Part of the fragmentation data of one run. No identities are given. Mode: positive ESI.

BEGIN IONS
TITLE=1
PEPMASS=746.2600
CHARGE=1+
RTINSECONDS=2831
575.548 100
431.092 55
669.263 39
683.236 28
429.118 26
430.082 25
447.143 24
355.047 14
184.010 13
445.227 10
371.106 9
357.161 9
728.571 8
373.103 8
446.154 7
356.082 7
653.214 7
372.053 6
521.192 6
668.150 5
686.649 5
682.427 5
297.277 3
687.596 3
684.032 3
576.510 2
281.118 2
299.231 2
194.947 2
727.715 2
562.564 2
520.212 2
283.124 2
225.131 2
343.120 2
223.032 2
END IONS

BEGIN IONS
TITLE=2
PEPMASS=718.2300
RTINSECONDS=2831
669.070 100
683.235 64
431.026 59
447.082 32
429.061 28
430.089 23
373.064 20
445.099 18
446.130 15
357.017 13
183.996 13
371.068 12
355.015 12
653.170 11
372.125 9
356.107 8
521.188 7
700.529 7
297.074 4
299.002 4
667.359 4
223.018 4
298.052 3
281.059 3
652.285 3
283.023 2
519.154 2
533.455 2
266.959 2
699.502 2
341.121 2
659.492 2
520.270 2
225.138 2
282.067 2
577.567 1
END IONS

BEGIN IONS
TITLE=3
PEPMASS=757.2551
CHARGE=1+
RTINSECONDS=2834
184.074 100
697.575 38
739.590 25
185.109 24
698.651 12
186.107 12
711.582 11
659.609 8
696.483 5
725.591 5
738.583 5
615.640 5
600.571 4
612.384 4
574.777 4
576.509 4
675.414 4
550.052 4
569.577 4
681.503 4
646.437 4
494.264 4
579.531 4
723.609 4
616.617 3
528.457 3
195.011 3
721.462 3
727.700 3
492.413 3
645.601 3
699.746 3
253.277 3
633.520 3
364.299 3
363.360 3
END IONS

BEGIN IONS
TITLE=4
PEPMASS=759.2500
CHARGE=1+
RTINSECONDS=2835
184.026 100
504.236 25
741.690 25
281.045 24
430.061 15
429.156 13
282.136 12
503.372 11
355.126 10
185.038 9
742.547 7
342.110 6
341.095 4
575.641 4
564.086 4
700.687 4
356.126 4
617.724 4
493.099 3
553.607 3
671.400 3
587.571 3
703.744 3
187.101 3
668.512 3
618.589 3
659.705 2
282.959 2
740.464 2
504.895 2
699.443 2
217.109 2
622.692 2
543.625 2
300.167 2
497.527 2
END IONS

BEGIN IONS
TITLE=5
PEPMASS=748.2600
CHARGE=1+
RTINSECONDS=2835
671.237 100
433.052 83
431.069 73
685.196 69
432.081 52
576.626 39
184.018 33
357.070 31
670.252 30
447.095 28
577.559 26
430.159 22
449.154 22
373.176 20
448.089 18
359.127 17
730.602 14
655.239 14
446.136 12
429.159 12
372.253 10
496.552 9
374.324 9
575.593 9
684.146 9
375.116 9
371.122 8
729.863 8
355.084 8
523.305 7
649.406 7
654.568 7
688.431 6
364.307 6
297.142 6
445.140 6
END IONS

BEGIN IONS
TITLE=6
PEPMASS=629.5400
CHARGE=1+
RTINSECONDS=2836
342.324 100
341.312 57
343.313 55
270.240 6
269.200 4
203.152 4
271.219 3
611.454 3
344.259 2
204.138 2
396.367 2
287.308 2
345.291 2
171.076 1
242.252 1
215.173 1
172.201 1
268.252 1
END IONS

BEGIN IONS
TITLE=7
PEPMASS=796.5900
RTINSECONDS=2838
579.533 100
578.612 32
577.582 17
625.533 11
580.158 4
552.534 3
624.613 1
751.599 1
655.633 1
END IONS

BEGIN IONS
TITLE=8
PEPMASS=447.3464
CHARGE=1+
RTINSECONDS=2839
289.076 100
141.064 66
307.127 28
99.073 14
85.099 13
431.089 8
148.942 5
83.084 2
429.451 1
END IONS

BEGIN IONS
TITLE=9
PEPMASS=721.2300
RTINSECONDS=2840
184.073 100
185.077 19
186.078 6
589.377 2
333.320 1
242.149 1
384.225 1
709.171 1
320.322 1
331.861 1
92.990 1
119.159 1
274.763 1
392.724 1
635.662 1
END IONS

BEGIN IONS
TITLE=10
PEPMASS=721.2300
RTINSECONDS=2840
184.020 100
184.992 20
672.164 20
702.696 20
703.603 13
686.307 11
432.125 11
433.068 6
186.019 6
431.206 5
448.107 4
656.054 4
447.181 3
450.072 3
434.079 3
449.032 2
374.142 2
670.917 2
373.183 2
356.109 2
357.135 1
524.205 1
376.234 1
644.590 1
685.393 1
END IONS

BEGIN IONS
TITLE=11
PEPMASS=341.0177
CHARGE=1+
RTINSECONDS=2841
341.020 100
325.009 45
285.280 25
323.276 13
267.315 12
95.066 10
326.054 8
97.107 8
322.331 8
281.284 8
109.116 7
123.115 5
299.290 5
151.164 4
295.199 4
137.182 4
296.247 3
286.016 3
163.170 3
125.110 2
253.203 2
305.312 2
275.243 2
136.172 2
149.126 1
113.050 1
181.142 1
167.211 1
189.125 1
227.163 1
153.140 1
207.139 1
135.149 1
139.180 1
283.356 1
180.218 1
END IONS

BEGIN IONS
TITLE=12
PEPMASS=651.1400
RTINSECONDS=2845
341.253 100
594.352 68
595.406 38
367.251 17
633.408 16
267.246 13
593.571 12
197.074 11
211.050 11
221.110 10
632.489 10
185.025 10
201.176 9
159.163 9
253.200 8
199.028 8
605.593 7
183.106 7
489.125 7
227.147 7
237.234 7
215.100 7
325.262 6
209.070 6
239.140 6
293.235 6
173.099 6
311.263 6
171.041 6
161.114 6
223.100 6
168.995 5
213.064 5
225.079 5
355.045 5
143.039 5
END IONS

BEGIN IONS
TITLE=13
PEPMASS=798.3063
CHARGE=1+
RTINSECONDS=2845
100.112 100
184.073 70
603.532 15
195.003 13
580.530 8
265.255 5
579.513 4
581.541 4
109.100 4
185.077 3
270.066 3
491.061 3
119.103 3
144.843 3
247.850 3
98.060 3
128.076 3
123.116 2
424.105 2
322.899 2
END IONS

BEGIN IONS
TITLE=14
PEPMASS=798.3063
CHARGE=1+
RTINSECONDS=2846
580.566 100
603.606 84
579.531 50
578.554 44
581.547 26
626.569 26
779.553 16
625.604 15
613.545 15
577.508 10
780.590 9
183.959 9
627.728 9
657.620 6
534.410 5
553.598 5
735.705 4
551.557 4
752.442 4
717.324 3
516.471 3
781.544 3
552.637 3
604.421 2
667.076 2
700.565 2
734.662 2
554.609 2
643.419 2
724.406 2
737.659 2
698.621 2
459.370 2
656.580 2
591.441 2
753.732 2
END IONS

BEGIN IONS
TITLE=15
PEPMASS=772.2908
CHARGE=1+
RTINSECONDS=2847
194.936 100
599.532 74
577.547 55
601.540 54
600.525 45
578.540 35
617.598 5
195.916 4
441.309 4
618.569 3
515.351 2
754.597 2
507.281 2
183.997 2
177.016 2
390.310 1
727.630 1
709.318 1
516.434 1
712.625 1
END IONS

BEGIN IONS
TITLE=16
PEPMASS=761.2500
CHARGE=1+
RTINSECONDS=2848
184.044 100
619.666 34
620.631 33
589.564 24
743.651 17
184.961 14
576.597 14
742.698 11
237.062 10
744.713 8
701.709 7
283.196 7
575.653 7
429.407 6
432.240 6
684.200 6
430.179 6
496.507 5
282.336 5
506.206 4
712.246 4
281.200 4
702.578 4
631.396 4
409.311 4
588.474 4
581.378 4
698.602 4
621.624 3
503.126 3
477.011 3
716.834 3
341.419 3
358.116 3
726.522 3
312.219 3
END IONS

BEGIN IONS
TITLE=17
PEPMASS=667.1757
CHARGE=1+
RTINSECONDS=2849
622.347 100
649.510 33
621.449 15
429.121 9
603.559 8
648.666 8
311.282 8
543.525 6
604.577 6
607.456 5
650.576 5
585.619 5
611.434 5
479.119 4
609.530 4
494.392 4
562.872 4
355.101 4
631.673 4
445.189 4
632.527 4
463.458 3
263.201 3
635.516 3
155.040 3
575.781 3
195.063 3
309.301 3
521.711 3
620.444 3
551.333 3
557.375 2
634.625 2
623.143 2
312.268 2
481.458 2
END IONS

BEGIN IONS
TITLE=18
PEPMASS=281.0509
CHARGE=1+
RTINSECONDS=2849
281.051 100
265.020 12
266.999 2
254.963 2
END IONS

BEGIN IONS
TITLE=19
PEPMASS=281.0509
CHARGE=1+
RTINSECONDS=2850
263.167 100
221.170 12
239.050 11
245.221 10
262.207 8
253.008 8
123.134 6
223.102 6
235.254 5
139.163 5
169.164 5
183.138 5
264.179 4
249.243 4
238.107 4
265.055 4
206.169 4
207.091 4
177.203 3
111.105 3
165.107 3
155.167 2
224.187 2
181.045 2
225.109 2
179.179 2
205.143 2
175.168 2
160.923 2
97.069 2
222.062 2
245.993 2
199.222 2
147.032 2
74.076 2
267.055 2
END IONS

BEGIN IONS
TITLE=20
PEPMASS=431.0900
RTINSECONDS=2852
361.026 100
343.015 69
149.045 26
431.087 22
98.984 20
359.029 20
360.028 16
341.018 14
342.019 10
151.041 10
208.953 9
167.055 6
225.042 3
227.038 3
210.951 3
326.984 3
150.044 2
344.996 2
169.053 2
320.920 1
168.055 1
147.065 1
311.298 1
END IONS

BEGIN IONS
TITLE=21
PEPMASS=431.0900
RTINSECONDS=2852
343.000 100
341.009 15
341.980 14
320.933 8
318.871 4
343.876 3
361.047 2
413.388 1
360.110 1
END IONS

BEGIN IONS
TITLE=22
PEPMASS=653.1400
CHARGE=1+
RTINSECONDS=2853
387.163 100
367.281 66
341.392 56
342.301 55
635.579 26
368.396 25
589.651 24
331.192 20
223.139 19
590.533 19
369.405 19
311.354 17
597.478 17
608.617 16
159.050 15
343.239 15
325.386 15
596.607 13
161.122 13
634.708 12
295.281 11
211.163 11
247.247 10
241.195 10
171.120 9
199.141 9
221.145 9
593.574 9
572.251 9
143.124 9
215.201 8
299.279 8
181.092 8
637.338 8
169.060 8
371.340 8
END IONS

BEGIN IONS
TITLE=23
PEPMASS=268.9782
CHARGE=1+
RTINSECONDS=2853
251.154 100
233.249 15
252.102 11
123.130 11
223.140 7
185.196 6
155.095 6
127.072 6
213.164 5
215.232 5
137.115 5
199.218 4
187.070 4
168.923 4
157.094 3
227.154 3
109.112 3
167.196 3
225.199 2
81.093 2
181.076 2
177.105 2
134.953 1
141.077 1
209.229 1
193.121 1
END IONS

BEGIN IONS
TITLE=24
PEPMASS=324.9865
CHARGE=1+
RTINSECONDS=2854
324.985 100
307.249 37
306.216 8
279.272 8
251.114 7
193.170 7
265.057 4
289.352 3
281.185 3
283.069 3
293.180 3
290.136 3
167.185 3
269.063 2
253.090 2
268.228 2
127.040 2
249.150 2
247.186 2
223.274 2
284.067 2
109.097 2
137.169 1
123.099 1
252.127 1
219.211 1
115.101 1
222.195 1
254.187 1
237.167 1
255.273 1
269.779 1
272.703 1
266.270 1
278.287 1
197.178 1
END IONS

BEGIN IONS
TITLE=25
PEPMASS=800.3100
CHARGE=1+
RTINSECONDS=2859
184.073 100
100.112 75
219.174 18
307.117 5
101.116 5
753.283 4
713.608 4
323.322 4
481.953 4
END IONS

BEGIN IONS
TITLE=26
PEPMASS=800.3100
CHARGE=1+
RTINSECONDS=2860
744.648 100
782.687 94
615.594 56
581.316 55
743.564 54
184.058 47
781.756 46
604.648 43
582.446 41
525.467 37
605.685 34
673.729 23
742.891 23
607.546 20
627.789 19
526.413 18
617.603 17
603.993 16
765.538 16
614.627 15
194.968 15
688.435 14
740.364 13
701.599 13
720.543 12
698.609 12
741.018 11
601.668 11
745.419 10
691.756 10
741.767 10
686.698 10
628.610 10
756.698 9
482.418 9
393.302 9
END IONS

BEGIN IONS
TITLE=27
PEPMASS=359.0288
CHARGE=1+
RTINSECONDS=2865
341.253 100
314.266 82
317.047 32
313.230 26
342.238 20
271.161 15
299.042 15
255.268 12
295.323 11
269.050 11
115.020 11
327.179 10
227.206 9
350.356 9
171.030 9
217.181 8
301.247 8
331.286 8
153.133 8
137.110 6
245.308 6
287.358 5
239.054 5
270.034 5
177.118 4
267.065 4
297.237 4
122.050 4
189.228 3
272.118 3
289.351 3
278.314 3
221.254 3
274.082 3
191.135 3
305.329 3
END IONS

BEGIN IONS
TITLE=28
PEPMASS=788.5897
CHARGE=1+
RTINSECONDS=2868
603.602 100
647.576 27
730.589 18
184.061 15
770.667 9
616.674 8
575.585 4
604.532 4
729.587 2
728.706 2
743.595 2
732.599 2
771.598 2
399.287 1
595.715 1
577.709 1
429.124 1
END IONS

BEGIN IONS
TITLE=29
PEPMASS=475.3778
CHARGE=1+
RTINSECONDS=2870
289.068 100
141.083 75
303.216 72
307.177 70
317.158 65
155.099 51
99.108 48
335.177 38
321.164 37
85.085 36
169.114 33
419.238 25
457.431 23
339.356 20
148.974 15
83.042 13
430.193 9
412.306 8
167.043 6
458.299 5
401.176 5
415.249 5
316.001 4
363.232 4
211.145 4
293.232 3
301.697 3
127.105 2
394.220 2
345.264 2
313.173 2
287.350 2
168.199 2
219.109 2
440.466 2
322.173 2
END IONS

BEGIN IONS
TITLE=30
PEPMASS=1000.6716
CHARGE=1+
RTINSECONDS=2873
982.769 100
940.772 63
841.740 29
740.763 26
981.997 25
411.301 23
757.615 19
366.043 18
815.628 18
828.185 18
838.910 18
942.698 18
458.252 17
905.710 17
372.315 16
756.735 16
796.928 16
941.455 15
688.724 15
616.452 15
697.601 15
636.682 15
753.763 15
964.796 14
648.673 14
870.601 13
627.335 13
229.170 13
722.510 13
925.996 13
622.175 13
922.858 13
245.248 12
715.507 12
939.605 12
502.509 12
END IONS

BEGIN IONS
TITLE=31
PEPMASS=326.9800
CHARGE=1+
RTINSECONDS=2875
326.984 100
310.962 1
311.961 1
END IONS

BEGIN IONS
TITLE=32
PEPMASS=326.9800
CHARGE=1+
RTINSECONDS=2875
250.936 100
309.262 12
175.054 8
267.194 5
253.076 4
310.140 4
308.205 4
269.188 4
270.146 3
205.043 2
285.822 2
221.149 2
323.949 2
282.071 2
163.147 2
310.876 2
227.073 1
END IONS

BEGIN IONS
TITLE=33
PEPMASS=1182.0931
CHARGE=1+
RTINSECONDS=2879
1165.013 100
701.022 67
601.070 48
673.074 19
573.103 18
1163.741 8
1165.663 2
1131.814 1
1059.278 1
674.256 1
1122.157 1
987.497 1
931.095 1
590.625 1
END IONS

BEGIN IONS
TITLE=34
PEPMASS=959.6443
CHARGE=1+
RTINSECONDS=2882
654.615 100
653.907 43
819.701 36
941.620 28
914.634 28
671.556 13
869.621 13
899.764 12
903.446 12
872.338 11
681.629 10
752.702 10
288.035 9
608.683 9
607.890 8
649.538 8
885.853 8
688.686 8
699.573 8
927.575 8
656.028 8
784.857 7
901.845 7
639.436 7
341.316 7
732.664 7
287.138 7
567.573 7
913.668 6
842.861 6
923.658 6
829.857 6
815.840 6
873.402 6
370.056 6
377.226 6
END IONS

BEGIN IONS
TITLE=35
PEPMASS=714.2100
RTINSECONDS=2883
371.039 100
355.016 52
655.436 37
696.681 7
695.991 5
531.481 4
373.059 3
573.491 3
183.968 3
266.958 3
656.655 2
429.138 2
496.200 2
577.682 2
372.244 2
507.213 2
454.523 1
669.318 1
563.157 1
223.053 1
587.633 1
352.925 1
609.158 1
651.406 1
END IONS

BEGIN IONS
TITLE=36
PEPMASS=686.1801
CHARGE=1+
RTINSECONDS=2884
355.069 100
361.025 35
359.028 33
285.010 32
149.045 23
281.051 23
299.061 22
343.017 22
223.064 21
225.043 21
357.068 20
221.084 18
341.018 18
360.029 16
184.073 14
431.088 10
266.998 8
429.087 8
356.069 7
239.097 7
342.020 7
167.057 6
222.083 6
494.766 5
375.706 5
226.047 5
100.111 4
175.971 4
641.804 4
597.171 4
424.166 4
94.927 4
END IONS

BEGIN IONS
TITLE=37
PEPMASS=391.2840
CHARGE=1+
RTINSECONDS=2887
148.989 100
279.122 96
113.086 35
261.147 22
167.018 19
373.357 7
233.225 3
346.099 3
374.360 2
331.257 1
293.184 1
288.971 1
END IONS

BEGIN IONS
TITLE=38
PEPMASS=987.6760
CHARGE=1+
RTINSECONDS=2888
624.474 100
799.575 63
783.575 50
628.696 39
767.573 17
828.715 16
743.626 16
564.449 12
219.202 10
362.241 10
787.627 8
929.762 7
969.593 6
928.746 5
627.614 4
630.433 4
834.063 4
782.708 4
346.217 4
579.540 4
827.981 3
927.692 3
493.726 3
716.615 3
727.631 3
951.652 3
508.571 3
341.335 3
800.504 2
913.589 2
793.530 2
468.345 2
863.737 2
844.795 2
889.326 2
861.360 2
END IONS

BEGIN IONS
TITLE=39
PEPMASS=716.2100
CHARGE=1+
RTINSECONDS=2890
667.222 100
184.055 83
429.108 75
371.117 74
373.111 65
681.248 54
445.202 52
355.099 49
357.111 40
372.166 28
547.624 27
651.281 17
656.593 14
281.098 11
657.523 11
698.761 9
356.278 9
519.063 9
297.170 8
697.957 8
504.796 4
611.191 3
655.591 3
446.241 3
671.322 3
353.287 3
633.102 3
269.135 3
393.361 3
575.834 3
185.100 3
622.212 3
658.684 2
617.511 2
531.381 2
502.526 2
END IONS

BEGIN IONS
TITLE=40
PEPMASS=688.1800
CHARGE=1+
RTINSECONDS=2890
373.038 100
371.063 79
357.043 43
372.068 43
355.026 35
547.488 28
356.016 23
670.874 10
669.917 5
373.988 4
375.112 4
431.144 3
268.998 3
429.179 2
433.188 2
267.033 2
671.680 1
END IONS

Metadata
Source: Mus musculus
Acquired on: LTQ Orbitrap Velos
Sample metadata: time: 4 days; material: lung; method: lipidomics LC-MS/MS positive mode, LTQ Orbitrap Velos
Title: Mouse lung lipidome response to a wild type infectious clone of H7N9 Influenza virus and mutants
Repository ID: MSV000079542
